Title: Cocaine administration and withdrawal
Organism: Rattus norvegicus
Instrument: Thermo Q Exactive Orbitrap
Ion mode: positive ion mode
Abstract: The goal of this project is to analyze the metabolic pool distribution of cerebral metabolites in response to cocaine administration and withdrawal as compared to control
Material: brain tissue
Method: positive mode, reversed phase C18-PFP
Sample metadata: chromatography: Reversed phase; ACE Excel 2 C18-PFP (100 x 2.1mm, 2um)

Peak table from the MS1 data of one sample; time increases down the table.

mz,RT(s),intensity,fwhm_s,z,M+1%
600.6,348,5.7e4,4,-,-
379.2,348,5.3e4,4,-,-
598.3,348,4.0e4,4,-,-
906.2,348,3.5e4,10,-,-
466.7,348,3.3e4,3,-,-
605.6,348,3.2e4,8,-,-
676.5,348,2.8e4,2,-,-
380.3,348,2.7e4,5,-,-
491.4,348,2.6e4,2,-,-
896.6,348,2.5e4,18,-,-
935.4,348,2.4e4,5,-,-
759.1,348,2.3e4,3,-,-
622.7,348,2.3e4,3,-,-
598.8,348,6.2e4,3,-,-
631.5,348,5.7e4,4,-,-
807.5,348,3.7e4,7,-,-
371.3,348,3.1e4,2,-,-
890.4,348,2.9e4,7,1,86
581.4,348,2.8e4,4,-,-
627.4,348,2.7e4,5,-,-
628.2,348,2.5e4,8,-,-
711.5,348,2.2e4,4,-,-
690.1,349,9.1e4,12,1,47
416.9,349,8.0e4,2,-,-
582.3,349,5.6e4,3,1,58
415.0,349,5.4e4,3,-,-
793.5,349,4.9e4,3,-,-
817.8,349,4.8e4,3,-,-
408.2,349,4.6e4,3,-,-
284.4,349,4.3e4,3,-,-
645.6,349,3.9e4,4,1,65
675.5,349,3.7e4,4,-,-
809.7,349,3.5e4,4,-,-
701.3,349,3.2e4,5,-,-
700.0,349,2.9e4,5,-,-
589.5,349,2.8e4,5,-,-
707.8,349,2.7e4,6,-,-
333.3,349,2.5e4,7,-,-
815.7,349,7.4e4,3,1,45
611.6,349,5.4e4,8,-,-
355.4,349,5.3e4,3,-,-
823.7,349,4.6e4,6,1,74
350.3,349,3.9e4,3,-,-
869.5,349,3.2e4,16,1,77
900.6,349,3.1e4,4,-,-
643.3,349,3.1e4,12,-,-
873.6,349,2.9e4,5,1,87
193.1,349,2.7e4,19,-,-
688.3,349,2.6e4,7,-,-
553.3,349,2.6e4,4,-,-
209.2,349,2.3e4,18,-,-
746.7,349,2.3e4,5,-,-
609.4,350,9.0e4,8,-,-
792.6,350,5.8e4,5,-,-
591.4,350,5.1e4,6,-,-
592.5,350,4.8e4,3,-,-
387.5,350,4.5e4,4,-,-
397.3,350,4.4e4,4,-,-
864.4,350,4.2e4,4,1,51
479.2,350,3.8e4,3,-,-
597.3,350,3.6e4,6,-,-
649.5,350,3.5e4,6,-,-
696.5,350,3.4e4,6,-,-
210.2,350,3.4e4,14,-,-
653.4,350,3.3e4,9,-,-
521.6,350,3.3e4,5,-,-
714.2,350,3.0e4,6,-,-
791.5,350,3.0e4,4,-,-
893.4,350,2.9e4,3,-,-
540.4,350,2.7e4,6,-,-
802.2,350,2.6e4,3,-,-
877.7,350,2.5e4,3,1,66
311.3,350,2.5e4,10,-,-
635.5,350,2.5e4,7,-,-
480.5,350,2.4e4,7,-,-
406.4,350,2.4e4,5,-,-
921.2,350,2.4e4,4,-,-
356.4,350,2.4e4,4,-,-
993.8,350,2.4e4,4,-,-
445.5,350,2.3e4,7,-,-
405.2,350,2.3e4,5,-,-
670.1,350,2.3e4,6,-,-
136.2,350,2.3e4,9,-,-
487.5,350,2.2e4,8,-,-
734.9,350,2.2e4,3,-,-
736.4,350,2.2e4,7,-,-
903.8,350,6.4e4,3,-,-
617.6,350,6.4e4,4,-,-
623.3,350,6.1e4,4,-,-
283.2,350,4.9e4,3,-,-
367.3,350,4.4e4,4,-,-
882.9,350,4.1e4,12,-,-
492.7,350,3.9e4,2,-,-
663.5,350,3.6e4,4,-,-
648.6,350,3.5e4,3,-,-
693.4,350,3.1e4,4,1,67
626.3,350,3.1e4,6,-,-
615.4,350,3.1e4,6,-,-
234.1,350,3.0e4,4,-,-
587.5,350,2.9e4,7,-,-
